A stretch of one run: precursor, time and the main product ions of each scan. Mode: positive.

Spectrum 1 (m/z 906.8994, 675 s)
BEGIN PEAKS
1) 120.989/11
2) 226.951/100
3) 265.964/18
4) 294.940/21
5) 341.047/14
6) 366.950/10
7) 427.869/12
8) 430.916/30
9) 441.297/12
10) 458.921/12
11) 498.901/12
12) 634.874/19
13) 651.441/11
14) 702.863/19
15) 770.850/21
16) 872.834/12
17) 903.568/21
18) 904.578/17
END PEAKS

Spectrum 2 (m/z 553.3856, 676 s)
BEGIN PEAKS
1) 177.123/6
2) 226.948/14
3) 240.147/6
4) 282.317/9
5) 362.922/9
6) 441.219/9
7) 442.218/10
8) 492.582/7
9) 497.282/100
10) 497.338/9
11) 498.282/63
12) 499.285/9
13) 520.579/6
14) 550.634/22
15) 551.270/7
16) 551.356/89
17) 551.633/16
18) 551.824/6
END PEAKS

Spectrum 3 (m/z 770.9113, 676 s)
BEGIN PEAKS
1) 122.110/8
2) 158.964/18
3) 175.040/8
4) 226.954/100
5) 294.941/12
6) 362.926/39
7) 430.915/14
8) 431.913/9
9) 469.915/15
10) 498.901/27
11) 566.887/17
12) 567.893/10
13) 605.899/9
14) 634.880/20
15) 702.867/10
16) 767.526/7
17) 768.490/10
18) 768.581/8
END PEAKS

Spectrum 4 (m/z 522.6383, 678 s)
BEGIN PEAKS
1) 133.086/28
2) 184.887/45
3) 226.958/20
4) 259.113/23
5) 266.929/19
6) 270.316/100
7) 271.321/33
8) 315.155/29
9) 401.761/18
10) 455.311/39
11) 478.546/19
12) 517.713/19
13) 520.587/28
14) 520.811/23
END PEAKS

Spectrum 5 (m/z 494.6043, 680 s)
BEGIN PEAKS
1) 132.988/21
2) 165.018/20
3) 226.949/100
4) 242.288/20
5) 244.072/25
6) 252.885/25
7) 362.677/19
8) 362.921/38
9) 426.248/20
10) 430.908/36
11) 437.233/34
12) 447.347/25
13) 455.314/64
14) 456.313/39
15) 463.774/21
16) 473.713/20
17) 488.785/21
18) 489.287/21
END PEAKS

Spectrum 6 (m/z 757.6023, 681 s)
BEGIN PEAKS
1) 158.963/50
2) 175.954/43
3) 202.086/55
4) 226.949/85
5) 230.985/49
6) 265.954/52
7) 281.932/51
8) 298.217/55
9) 317.143/43
10) 331.240/42
11) 484.952/70
12) 488.794/50
13) 488.878/75
14) 490.802/49
15) 556.857/66
16) 560.363/42
17) 713.389/43
18) 755.433/100
END PEAKS

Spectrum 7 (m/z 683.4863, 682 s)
BEGIN PEAKS
1) 158.962/90
2) 226.952/100
3) 242.930/52
4) 262.107/37
5) 297.263/36
6) 338.915/38
7) 388.845/35
8) 393.058/45
9) 458.745/37
10) 476.976/39
11) 518.877/40
12) 525.074/37
13) 545.169/35
14) 560.920/35
15) 613.340/49
16) 653.362/35
17) 658.427/38
18) 680.939/37
END PEAKS

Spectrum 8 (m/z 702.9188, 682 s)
BEGIN PEAKS
1) 47.958/9
2) 148.979/10
3) 158.963/43
4) 194.988/9
5) 226.950/82
6) 256.968/11
7) 268.958/9
8) 270.975/11
9) 271.078/11
10) 291.090/10
11) 362.926/14
12) 430.914/100
13) 430.986/9
14) 498.895/15
15) 539.273/10
16) 590.746/9
17) 699.481/11
18) 701.398/21
END PEAKS

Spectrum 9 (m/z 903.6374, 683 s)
BEGIN PEAKS
1) 158.963/20
2) 226.950/100
3) 244.978/8
4) 294.939/13
5) 351.111/9
6) 362.926/35
7) 364.947/9
8) 455.314/15
9) 457.864/10
10) 470.834/8
11) 498.898/14
12) 530.083/10
13) 566.895/13
14) 634.872/17
15) 702.866/21
16) 770.844/11
17) 827.863/9
18) 838.833/15
END PEAKS

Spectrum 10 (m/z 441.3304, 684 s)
BEGIN PEAKS
1) 166.088/7
2) 171.061/6
3) 187.092/6
4) 235.000/6
5) 240.264/6
6) 275.105/5
7) 275.148/4
8) 315.103/6
9) 331.169/5
10) 371.168/4
11) 374.158/5
12) 399.277/6
13) 407.091/4
14) 435.157/5
15) 437.185/5
16) 438.238/14
17) 438.502/100
18) 439.508/54
END PEAKS

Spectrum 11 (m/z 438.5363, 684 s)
BEGIN PEAKS
1) 135.004/78
2) 169.079/63
3) 170.162/57
4) 186.220/66
5) 186.894/57
6) 188.106/74
7) 214.251/100
8) 234.900/57
9) 242.288/57
10) 243.948/63
11) 275.244/59
12) 315.110/57
13) 315.159/71
14) 365.937/62
15) 423.329/63
16) 435.319/65
17) 436.656/59
18) 436.845/66
END PEAKS

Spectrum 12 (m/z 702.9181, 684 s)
BEGIN PEAKS
1) 90.995/10
2) 158.962/38
3) 218.920/10
4) 226.952/59
5) 227.952/12
6) 255.230/10
7) 271.080/15
8) 294.940/16
9) 362.927/56
10) 430.915/100
11) 430.978/10
12) 431.917/16
13) 460.943/10
14) 498.908/34
15) 566.889/25
16) 634.883/14
17) 669.466/11
18) 701.400/24
END PEAKS

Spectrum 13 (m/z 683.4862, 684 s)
BEGIN PEAKS
1) 133.988/47
2) 158.967/63
3) 226.953/100
4) 243.933/43
5) 320.865/41
6) 355.251/42
7) 362.931/81
8) 430.907/73
9) 560.539/45
10) 594.345/44
11) 601.302/52
12) 613.348/74
13) 615.336/42
14) 617.299/40
15) 664.451/42
16) 674.764/40
17) 681.418/69
18) 681.479/67
END PEAKS

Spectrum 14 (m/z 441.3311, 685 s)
BEGIN PEAKS
1) 169.048/7
2) 214.249/6
3) 221.048/6
4) 242.281/7
5) 268.857/8
6) 275.113/8
7) 295.181/9
8) 304.970/6
9) 326.855/7
10) 346.248/6
11) 364.017/8
12) 371.155/9
13) 373.243/6
14) 381.305/6
15) 438.238/21
16) 438.501/94
17) 439.234/13
18) 439.504/100
END PEAKS

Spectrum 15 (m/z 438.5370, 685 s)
BEGIN PEAKS
1) 158.126/100
2) 177.049/66
3) 184.892/69
4) 185.894/82
5) 197.969/89
6) 214.043/79
7) 217.099/68
8) 219.253/74
9) 232.976/84
10) 240.267/60
11) 321.371/66
12) 321.872/79
13) 330.202/69
14) 371.165/97
15) 375.252/65
16) 399.240/69
17) 421.354/63
18) 436.219/73
END PEAKS

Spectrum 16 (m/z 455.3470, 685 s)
BEGIN PEAKS
1) 162.939/35
2) 217.107/37
3) 234.028/33
4) 254.077/36
5) 289.087/35
6) 290.092/37
7) 386.854/42
8) 395.164/44
9) 399.268/36
10) 419.192/40
11) 452.210/38
12) 452.256/67
13) 452.526/36
14) 453.242/22
15) 453.291/40
16) 453.361/44
17) 453.521/100
18) 453.768/45
END PEAKS

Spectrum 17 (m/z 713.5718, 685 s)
BEGIN PEAKS
1) 151.134/21
2) 158.967/39
3) 187.032/22
4) 210.035/21
5) 216.917/23
6) 226.949/53
7) 243.079/26
8) 245.947/27
9) 312.298/30
10) 404.902/22
11) 440.938/28
12) 496.267/27
13) 528.769/21
14) 575.834/22
15) 578.858/21
16) 681.474/23
17) 697.645/23
18) 711.422/100
END PEAKS

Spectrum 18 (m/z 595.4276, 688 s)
BEGIN PEAKS
1) 158.965/33
2) 188.068/31
3) 226.952/100
4) 253.877/38
5) 259.113/34
6) 282.318/36
7) 321.871/35
8) 325.063/41
9) 388.849/35
10) 389.174/35
11) 399.193/33
12) 459.897/35
13) 525.291/72
14) 525.808/33
15) 538.588/66
16) 550.581/40
17) 575.667/34
18) 593.407/46
END PEAKS

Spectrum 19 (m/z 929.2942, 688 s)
BEGIN PEAKS
1) 158.968/61
2) 226.955/80
3) 265.964/56
4) 357.070/98
5) 385.153/53
6) 388.839/86
7) 430.082/54
8) 447.909/79
9) 456.851/91
10) 466.909/67
11) 525.242/53
12) 567.272/54
13) 628.238/55
14) 653.311/100
15) 758.787/81
16) 785.614/56
17) 796.765/75
18) 926.639/65
END PEAKS

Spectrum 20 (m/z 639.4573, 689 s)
BEGIN PEAKS
1) 158.104/33
2) 189.090/32
3) 197.971/33
4) 226.953/31
5) 284.269/53
6) 300.958/33
7) 303.145/31
8) 337.243/33
9) 356.208/34
10) 364.929/30
11) 370.875/36
12) 434.951/41
13) 470.291/34
14) 500.955/33
15) 553.326/31
16) 569.315/100
17) 636.661/32
18) 637.376/62
END PEAKS

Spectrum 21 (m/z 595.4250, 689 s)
BEGIN PEAKS
1) 155.074/45
2) 226.950/88
3) 227.119/31
4) 256.264/32
5) 259.126/37
6) 282.317/57
7) 295.192/29
8) 362.923/60
9) 456.845/32
10) 463.001/33
11) 466.540/34
12) 469.363/34
13) 492.573/42
14) 525.287/100
15) 526.292/38
16) 538.634/38
17) 593.363/36
18) 593.403/40
END PEAKS

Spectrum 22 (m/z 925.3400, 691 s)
BEGIN PEAKS
1) 147.075/37
2) 226.952/70
3) 266.998/51
4) 281.054/32
5) 285.008/46
6) 299.060/38
7) 355.069/100
8) 356.070/69
9) 357.067/52
10) 359.023/39
11) 371.101/87
12) 373.096/32
13) 374.109/36
14) 429.085/43
15) 430.088/38
16) 445.120/88
17) 446.117/36
18) 498.905/32
END PEAKS

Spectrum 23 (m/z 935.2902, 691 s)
BEGIN PEAKS
1) 158.960/9
2) 203.067/5
3) 226.949/29
4) 265.964/6
5) 318.077/6
6) 501.535/5
7) 522.603/6
8) 592.813/4
9) 619.973/4
10) 624.828/5
11) 770.826/6
12) 923.805/6
13) 930.216/6
14) 931.224/89
15) 931.580/5
16) 932.223/100
17) 932.374/5
18) 933.226/64
END PEAKS

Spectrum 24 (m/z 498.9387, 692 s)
BEGIN PEAKS
1) 158.962/13
2) 226.952/100
3) 227.954/4
4) 362.927/14
5) 430.913/7
6) 455.313/9
7) 456.318/5
8) 496.545/4
END PEAKS

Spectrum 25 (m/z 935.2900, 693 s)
BEGIN PEAKS
1) 226.951/18
2) 265.962/5
3) 362.918/5
4) 379.917/4
5) 388.859/6
6) 430.912/7
7) 522.603/5
8) 522.717/5
9) 554.944/5
10) 566.901/5
11) 634.879/4
12) 702.866/5
13) 930.219/7
14) 931.227/53
15) 932.224/100
16) 933.227/57
17) 933.313/5
END PEAKS

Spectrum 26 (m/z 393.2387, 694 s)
BEGIN PEAKS
1) 129.986/29
2) 158.962/100
3) 189.091/38
4) 226.955/30
5) 259.922/27
6) 270.279/32
7) 290.225/49
8) 305.346/31
9) 306.896/26
10) 310.030/38
11) 314.972/32
12) 326.871/32
13) 349.187/28
14) 391.158/25
15) 391.220/28
16) 391.284/27
END PEAKS

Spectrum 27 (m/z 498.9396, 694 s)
BEGIN PEAKS
1) 122.097/8
2) 158.962/21
3) 184.891/7
4) 226.951/100
5) 228.964/8
6) 231.085/7
7) 265.960/7
8) 294.935/13
9) 362.926/24
10) 382.967/7
11) 393.205/8
12) 455.307/17
13) 456.311/8
14) 457.285/8
15) 496.224/7
16) 496.327/11
17) 497.241/17
18) 497.299/7
END PEAKS

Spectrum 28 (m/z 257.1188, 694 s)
BEGIN PEAKS
1) 159.091/86
2) 178.892/72
3) 213.139/100
4) 240.160/69
5) 255.062/55
6) 255.122/68
7) 255.265/63
END PEAKS

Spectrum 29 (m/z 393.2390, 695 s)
BEGIN PEAKS
1) 158.966/100
2) 161.020/53
3) 168.035/46
4) 226.924/61
5) 226.949/49
6) 305.165/50
7) 322.350/51
8) 351.142/51
9) 390.262/49
10) 391.116/50
11) 391.191/39
12) 391.248/61
END PEAKS

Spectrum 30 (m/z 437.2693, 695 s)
BEGIN PEAKS
1) 149.022/44
2) 184.887/100
3) 214.254/57
4) 233.980/42
5) 252.871/49
6) 265.961/46
7) 287.324/49
8) 300.984/52
9) 305.162/44
10) 320.861/86
11) 321.133/64
12) 371.186/42
13) 434.273/52
14) 434.282/80
15) 435.220/89
16) 435.310/48
END PEAKS

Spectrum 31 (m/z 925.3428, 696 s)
BEGIN PEAKS
1) 169.165/39
2) 216.920/37
3) 226.952/100
4) 270.982/33
5) 337.145/32
6) 355.068/98
7) 371.101/43
8) 373.344/30
9) 430.917/39
10) 442.309/32
11) 475.020/36
12) 476.521/31
13) 499.256/34
14) 503.113/36
15) 508.575/42
16) 598.861/30
17) 677.982/32
18) 922.021/48
END PEAKS

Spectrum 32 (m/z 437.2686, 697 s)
BEGIN PEAKS
1) 144.081/39
2) 184.888/38
3) 219.080/35
4) 251.118/32
5) 252.871/27
6) 253.882/44
7) 265.961/100
8) 301.144/42
9) 358.180/33
10) 366.045/32
11) 399.278/43
12) 417.289/40
13) 434.221/48
14) 434.250/45
15) 434.284/42
16) 434.756/34
17) 435.227/65
18) 435.290/31
END PEAKS

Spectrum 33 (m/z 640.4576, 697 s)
BEGIN PEAKS
1) 106.950/31
2) 207.145/30
3) 226.951/83
4) 259.117/34
5) 283.261/48
6) 297.993/35
7) 361.120/31
8) 378.038/33
9) 437.196/32
10) 439.171/34
11) 553.300/47
12) 557.236/32
13) 569.317/75
14) 573.333/34
15) 597.510/34
16) 637.419/54
17) 638.214/100
18) 638.646/37
END PEAKS

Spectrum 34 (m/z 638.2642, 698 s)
BEGIN PEAKS
1) 129.989/32
2) 158.966/76
3) 177.103/26
4) 197.975/28
5) 226.954/96
6) 265.965/42
7) 282.308/29
8) 298.178/28
9) 320.093/31
10) 336.923/37
11) 349.303/27
12) 362.928/70
13) 430.913/100
14) 569.317/27
15) 592.409/33
16) 606.395/29
17) 635.104/29
18) 635.454/40
END PEAKS

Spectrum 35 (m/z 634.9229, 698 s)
BEGIN PEAKS
1) 129.989/12
2) 158.966/34
3) 226.952/100
4) 227.956/10
5) 291.886/12
6) 362.928/42
7) 388.870/10
8) 430.916/45
9) 498.901/18
10) 566.888/12
11) 567.279/10
12) 569.317/36
13) 598.897/9
14) 631.109/18
15) 632.110/36
16) 633.111/46
17) 633.330/14
18) 633.373/12
END PEAKS

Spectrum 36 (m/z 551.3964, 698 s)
BEGIN PEAKS
1) 129.982/45
2) 130.154/42
3) 158.963/42
4) 199.095/42
5) 200.865/48
6) 218.121/49
7) 227.203/44
8) 256.262/90
9) 259.890/46
10) 265.956/83
11) 385.346/44
12) 466.236/41
13) 479.206/46
14) 481.261/100
15) 482.274/64
16) 492.547/62
17) 503.269/50
18) 508.583/48
END PEAKS

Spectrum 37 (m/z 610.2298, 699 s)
BEGIN PEAKS
1) 147.066/8
2) 149.044/12
3) 221.084/19
4) 239.094/13
5) 266.999/13
6) 281.050/16
7) 285.011/14
8) 299.061/12
9) 355.070/100
10) 356.069/34
11) 357.068/14
12) 371.099/5
13) 400.984/14
14) 415.037/5
15) 577.124/7
16) 579.125/4
END PEAKS

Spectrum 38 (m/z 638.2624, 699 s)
BEGIN PEAKS
1) 122.094/22
2) 158.964/100
3) 226.950/68
4) 253.152/25
5) 265.955/36
6) 284.260/25
7) 362.926/43
8) 363.929/31
9) 401.926/23
10) 430.914/85
11) 431.944/32
12) 537.744/23
13) 569.311/37
14) 570.310/32
15) 573.317/22
16) 635.108/72
17) 635.384/34
18) 636.107/60
END PEAKS

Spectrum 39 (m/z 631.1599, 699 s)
BEGIN PEAKS
1) 109.082/8
2) 147.082/8
3) 157.030/10
4) 158.962/35
5) 176.978/8
6) 200.949/9
7) 215.128/9
8) 224.881/9
9) 226.949/100
10) 235.169/12
11) 252.874/9
12) 294.939/8
13) 326.874/8
14) 362.924/39
15) 429.234/9
16) 430.912/33
17) 469.994/8
18) 629.320/9
END PEAKS

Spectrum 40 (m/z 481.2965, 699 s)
BEGIN PEAKS
1) 227.122/22
2) 245.106/23
3) 248.106/28
4) 254.144/26
5) 265.952/28
6) 281.021/25
7) 315.167/22
8) 323.240/22
9) 377.059/22
10) 410.246/22
11) 412.845/22
12) 441.251/29
13) 441.296/100
14) 442.303/49
15) 478.225/59
16) 478.313/32
17) 479.323/24
18) 479.436/26
END PEAKS

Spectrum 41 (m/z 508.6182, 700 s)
BEGIN PEAKS
1) 123.146/30
2) 175.952/31
3) 210.125/36
4) 243.933/30
5) 247.918/38
6) 282.321/32
7) 302.981/29
8) 304.979/39
9) 312.178/31
10) 334.342/31
11) 335.150/34
12) 381.205/36
13) 438.222/56
14) 441.298/100
15) 442.293/64
16) 475.310/34
17) 506.202/32
18) 506.527/58
END PEAKS

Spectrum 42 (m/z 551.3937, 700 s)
BEGIN PEAKS
1) 200.949/35
2) 210.120/38
3) 255.291/38
4) 270.288/35
5) 282.315/60
6) 287.145/50
7) 313.114/33
8) 314.192/36
9) 349.191/37
10) 386.299/34
11) 481.259/100
12) 487.034/34
13) 491.563/35
14) 492.549/33
15) 493.007/34
16) 494.298/33
17) 503.253/58
18) 549.416/52
END PEAKS

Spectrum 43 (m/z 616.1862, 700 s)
BEGIN PEAKS
1) 221.084/29
2) 224.084/22
3) 268.001/25
4) 269.996/29
5) 286.011/22
6) 300.062/23
7) 355.067/31
8) 356.069/45
9) 357.067/40
10) 358.066/41
11) 359.065/33
12) 405.984/19
13) 581.126/30
14) 612.185/23
15) 613.182/100
16) 613.340/56
17) 614.179/98
18) 614.338/27
END PEAKS

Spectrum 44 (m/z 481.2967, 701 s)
BEGIN PEAKS
1) 122.094/22
2) 154.106/23
3) 158.962/26
4) 257.262/30
5) 284.286/21
6) 315.110/24
7) 333.948/27
8) 349.179/24
9) 362.936/31
10) 376.140/23
11) 441.296/100
12) 442.299/49
13) 462.525/24
14) 478.285/29
15) 479.156/35
16) 479.252/53
17) 479.427/26
END PEAKS

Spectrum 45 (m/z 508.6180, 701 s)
BEGIN PEAKS
1) 109.074/44
2) 129.986/53
3) 155.069/48
4) 184.116/53
5) 199.170/47
6) 226.960/50
7) 239.146/48
8) 243.129/55
9) 268.306/55
10) 284.293/50
11) 381.189/48
12) 382.176/46
13) 427.348/47
14) 438.248/45
15) 441.298/100
16) 442.305/49
17) 505.325/62
18) 505.431/53
END PEAKS

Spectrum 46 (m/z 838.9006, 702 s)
BEGIN PEAKS
1) 135.004/9
2) 158.962/38
3) 226.950/100
4) 242.911/9
5) 265.965/12
6) 306.724/10
7) 362.926/20
8) 397.248/9
9) 430.912/39
10) 452.922/12
11) 498.902/11
12) 566.887/68
13) 568.884/9
14) 632.786/10
15) 634.876/24
16) 702.862/68
17) 770.846/18
18) 771.483/12
END PEAKS

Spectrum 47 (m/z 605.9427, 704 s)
BEGIN PEAKS
1) 147.065/8
2) 149.043/17
3) 221.084/52
4) 239.094/26
5) 265.020/6
6) 266.996/36
7) 281.051/21
8) 285.010/32
9) 299.061/35
10) 344.977/11
11) 355.070/100
12) 356.069/9
13) 371.097/9
14) 373.076/8
15) 400.982/15
16) 415.037/9
17) 418.991/12
18) 577.121/11
END PEAKS

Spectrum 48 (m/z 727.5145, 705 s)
BEGIN PEAKS
1) 133.088/45
2) 193.013/45
3) 226.948/97
4) 248.213/46
5) 252.871/48
6) 270.980/49
7) 279.786/45
8) 298.903/47
9) 349.179/53
10) 375.227/49
11) 430.912/52
12) 459.907/51
13) 475.411/44
14) 587.445/44
15) 657.390/48
16) 685.435/100
17) 687.456/53
18) 725.390/63
END PEAKS

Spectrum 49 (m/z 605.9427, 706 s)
BEGIN PEAKS
1) 147.066/18
2) 221.086/33
3) 239.093/34
4) 265.960/16
5) 266.998/46
6) 281.055/14
7) 283.037/16
8) 285.012/25
9) 299.056/28
10) 336.927/14
11) 355.069/100
12) 356.068/20
13) 371.101/16
14) 400.987/30
15) 401.934/14
16) 418.993/23
17) 489.055/17
18) 577.125/20
END PEAKS

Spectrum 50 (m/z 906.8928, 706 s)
BEGIN PEAKS
1) 158.964/32
2) 161.017/11
3) 226.951/100
4) 294.946/21
5) 301.216/12
6) 362.926/73
7) 401.949/13
8) 430.911/47
9) 457.317/12
10) 498.891/15
11) 634.882/19
12) 702.860/23
13) 770.847/45
14) 790.365/13
15) 838.846/13
16) 873.396/13
17) 903.561/21
18) 904.571/19
END PEAKS

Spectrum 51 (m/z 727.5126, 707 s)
BEGIN PEAKS
1) 158.962/49
2) 184.895/52
3) 210.048/49
4) 226.951/99
5) 265.958/53
6) 268.878/51
7) 312.137/48
8) 320.865/78
9) 326.914/56
10) 338.972/52
11) 362.921/58
12) 441.254/60
13) 453.868/60
14) 460.326/56
15) 475.268/55
16) 657.366/88
17) 685.432/82
18) 686.444/100
END PEAKS

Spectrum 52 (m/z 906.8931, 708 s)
BEGIN PEAKS
1) 90.985/11
2) 158.964/19
3) 226.953/100
4) 294.934/15
5) 360.036/11
6) 362.926/21
7) 430.912/23
8) 498.896/10
9) 522.541/8
10) 566.880/14
11) 634.873/15
12) 635.871/10
13) 645.815/8
14) 702.860/23
15) 704.880/9
16) 770.844/27
17) 903.564/35
18) 904.567/22
END PEAKS

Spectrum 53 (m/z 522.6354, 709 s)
BEGIN PEAKS
1) 209.038/35
2) 270.318/100
3) 317.915/23
4) 388.877/32
5) 413.037/22
6) 441.299/22
7) 452.374/22
8) 455.307/44
9) 463.303/40
10) 480.511/28
11) 492.311/29
12) 503.308/29
13) 519.563/32
14) 520.322/45
15) 520.453/22
16) 520.541/72
17) 520.573/34
END PEAKS

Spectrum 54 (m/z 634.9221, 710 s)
BEGIN PEAKS
1) 158.963/32
2) 226.952/100
3) 251.081/9
4) 283.264/8
5) 302.212/8
6) 352.842/9
7) 362.926/59
8) 363.926/12
9) 430.916/41
10) 498.896/16
11) 566.871/9
12) 569.318/11
13) 570.310/12
14) 598.387/8
15) 632.123/16
16) 633.112/17
17) 633.378/9
18) 633.419/10
END PEAKS

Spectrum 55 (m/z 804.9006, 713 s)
BEGIN PEAKS
1) 158.967/17
2) 173.148/8
3) 197.976/9
4) 226.953/100
5) 227.957/13
6) 265.960/18
7) 267.119/9
8) 294.937/11
9) 362.929/20
10) 430.913/16
11) 431.931/8
12) 498.901/17
13) 566.880/13
14) 634.878/11
15) 671.376/8
16) 770.842/13
17) 801.485/8
18) 802.484/8
END PEAKS

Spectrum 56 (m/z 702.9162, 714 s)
BEGIN PEAKS
1) 129.995/6
2) 158.963/39
3) 159.974/8
4) 226.951/100
5) 277.063/5
6) 294.943/13
7) 345.156/9
8) 362.924/31
9) 430.912/51
10) 469.921/7
11) 498.898/20
12) 501.994/5
13) 529.810/5
14) 566.890/13
15) 592.403/6
16) 595.866/6
17) 639.409/5
18) 701.398/11
END PEAKS

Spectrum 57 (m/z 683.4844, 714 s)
BEGIN PEAKS
1) 113.086/33
2) 158.961/59
3) 226.949/85
4) 285.109/39
5) 329.903/37
6) 378.994/34
7) 437.294/31
8) 447.910/38
9) 469.494/44
10) 473.897/33
11) 479.781/37
12) 566.883/100
13) 613.229/28
14) 613.341/28
15) 669.540/30
16) 680.519/35
17) 680.630/31
18) 681.384/37
END PEAKS

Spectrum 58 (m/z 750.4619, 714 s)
BEGIN PEAKS
1) 158.963/6
2) 226.951/16
3) 271.330/6
4) 430.916/8
5) 441.302/6
6) 683.434/6
7) 684.432/11
8) 693.342/6
9) 693.382/7
10) 695.345/10
11) 709.379/100
12) 710.382/37
13) 711.379/53
14) 712.387/32
15) 713.391/14
16) 746.849/7
17) 747.856/8
18) 748.846/10
END PEAKS

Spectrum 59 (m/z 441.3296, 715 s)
BEGIN PEAKS
1) 125.056/44
2) 175.114/34
3) 184.106/37
4) 209.103/36
5) 254.256/33
6) 265.955/47
7) 275.083/35
8) 275.111/34
9) 317.223/42
10) 353.234/49
11) 361.222/35
12) 377.091/39
13) 379.246/34
14) 438.244/40
15) 438.310/33
16) 438.502/100
17) 439.244/49
18) 439.340/65
END PEAKS

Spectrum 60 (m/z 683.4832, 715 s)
BEGIN PEAKS
1) 136.109/40
2) 158.968/40
3) 226.952/100
4) 230.110/41
5) 241.052/36
6) 244.994/47
7) 264.128/37
8) 269.988/39
9) 275.050/40
10) 286.991/37
11) 310.907/35
12) 381.124/34
13) 430.915/74
14) 447.106/40
15) 447.901/39
16) 527.267/37
17) 614.344/52
18) 617.430/35
END PEAKS

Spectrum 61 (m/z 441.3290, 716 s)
BEGIN PEAKS
1) 140.077/23
2) 148.116/32
3) 173.079/25
4) 183.062/25
5) 200.099/30
6) 231.116/37
7) 250.847/23
8) 275.106/25
9) 320.107/22
10) 373.167/25
11) 377.086/23
12) 395.252/23
13) 399.248/24
14) 401.208/23
15) 438.243/100
16) 438.502/58
17) 439.244/35
18) 439.506/89
END PEAKS

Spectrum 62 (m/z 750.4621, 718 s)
BEGIN PEAKS
1) 709.381/100
2) 710.383/38
3) 711.379/44
4) 712.384/17
5) 713.384/5
END PEAKS

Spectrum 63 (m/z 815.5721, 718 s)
BEGIN PEAKS
1) 150.038/36
2) 150.119/38
3) 165.019/34
4) 226.952/100
5) 242.921/30
6) 268.962/28
7) 298.979/31
8) 314.955/25
9) 357.006/26
10) 362.921/36
11) 373.171/25
12) 430.915/26
13) 536.268/26
14) 566.876/48
15) 679.898/28
16) 707.553/41
17) 728.545/25
18) 811.544/26
END PEAKS

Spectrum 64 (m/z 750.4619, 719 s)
BEGIN PEAKS
1) 709.382/100
2) 710.385/43
3) 711.382/52
4) 712.384/20
5) 713.389/4
END PEAKS

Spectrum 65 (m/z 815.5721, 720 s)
BEGIN PEAKS
1) 108.083/32
2) 150.125/32
3) 226.951/100
4) 256.731/40
5) 270.967/35
6) 272.992/36
7) 362.931/54
8) 399.211/33
9) 430.911/49
10) 447.897/35
11) 451.160/36
12) 465.305/35
13) 514.913/38
14) 595.416/33
15) 608.873/35
16) 695.449/36
17) 746.797/35
18) 813.690/46
END PEAKS

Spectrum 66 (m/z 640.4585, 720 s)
BEGIN PEAKS
1) 158.961/49
2) 165.047/42
3) 232.975/42
4) 240.268/39
5) 270.988/48
6) 283.264/80
7) 311.292/58
8) 341.258/41
9) 359.210/47
10) 371.153/39
11) 372.976/47
12) 469.925/49
13) 473.218/60
14) 508.019/43
15) 569.315/100
16) 570.313/39
17) 638.508/60
18) 638.609/46
END PEAKS

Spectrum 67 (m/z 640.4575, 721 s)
BEGIN PEAKS
1) 215.093/64
2) 228.956/80
3) 232.088/65
4) 233.154/71
5) 283.258/77
6) 307.294/65
7) 311.301/68
8) 319.193/83
9) 333.955/67
10) 357.161/74
11) 421.254/84
12) 482.269/62
13) 518.627/71
14) 553.291/67
15) 566.924/72
16) 569.321/100
17) 570.306/81
18) 637.582/72
END PEAKS

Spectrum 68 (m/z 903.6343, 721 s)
BEGIN PEAKS
1) 158.961/21
2) 226.951/100
3) 227.955/13
4) 265.967/17
5) 294.935/12
6) 311.304/11
7) 320.863/9
8) 325.076/10
9) 362.927/28
10) 364.930/10
11) 430.912/20
12) 498.897/22
13) 566.886/21
14) 631.818/10
15) 634.877/15
16) 635.880/15
17) 702.862/20
18) 770.852/11
END PEAKS

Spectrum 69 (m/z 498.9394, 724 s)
BEGIN PEAKS
1) 158.962/25
2) 164.951/4
3) 175.015/5
4) 190.996/5
5) 226.950/100
6) 227.956/7
7) 294.937/10
8) 320.856/6
9) 334.213/5
10) 362.923/38
11) 430.913/9
12) 455.312/8
13) 466.255/4
14) 495.571/6
15) 496.326/7
16) 497.241/5
17) 497.311/5
END PEAKS

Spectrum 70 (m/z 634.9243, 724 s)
BEGIN PEAKS
1) 156.989/11
2) 158.961/35
3) 226.952/59
4) 265.965/9
5) 294.936/9
6) 362.926/100
7) 363.923/21
8) 364.923/14
9) 430.913/60
10) 431.913/9
11) 498.897/36
12) 499.904/10
13) 562.405/9
14) 569.313/18
15) 570.325/11
16) 595.499/9
17) 633.100/9
18) 633.388/18
END PEAKS

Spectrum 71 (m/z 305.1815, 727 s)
BEGIN PEAKS
1) 151.969/34
2) 182.808/42
3) 227.886/35
4) 303.103/100
5) 303.164/72
END PEAKS

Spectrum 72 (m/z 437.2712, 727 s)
BEGIN PEAKS
1) 129.984/81
2) 232.980/100
3) 242.059/100
4) 300.962/79
5) 300.973/66
6) 315.158/79
7) 349.186/96
8) 359.328/98
9) 371.169/92
10) 372.165/87
11) 434.206/79
12) 434.283/70
13) 434.712/87
14) 435.168/79
15) 435.228/98
16) 435.292/74
END PEAKS

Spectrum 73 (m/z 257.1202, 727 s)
BEGIN PEAKS
1) 190.963/62
2) 196.120/100
3) 216.059/62
4) 216.106/70
5) 239.145/86
6) 255.135/59
7) 255.198/56
END PEAKS

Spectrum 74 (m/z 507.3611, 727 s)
BEGIN PEAKS
1) 111.048/28
2) 167.007/23
3) 210.093/34
4) 226.950/26
5) 243.945/24
6) 342.330/32
7) 348.160/30
8) 372.965/24
9) 419.224/28
10) 437.236/100
11) 438.029/29
12) 438.237/42
13) 442.161/26
14) 492.538/37
15) 504.317/43
16) 504.545/44
17) 504.961/28
18) 505.511/40
END PEAKS

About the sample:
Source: Cyanobacteria
Acquired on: maXis
Study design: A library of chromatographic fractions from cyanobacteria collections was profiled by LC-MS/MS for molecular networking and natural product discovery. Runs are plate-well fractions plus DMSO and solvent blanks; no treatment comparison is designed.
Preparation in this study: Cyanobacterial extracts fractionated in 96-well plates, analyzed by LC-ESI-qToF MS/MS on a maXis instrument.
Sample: method: LC-ESI-qToF MS/MS, maXis
Study: Cyanobacteria
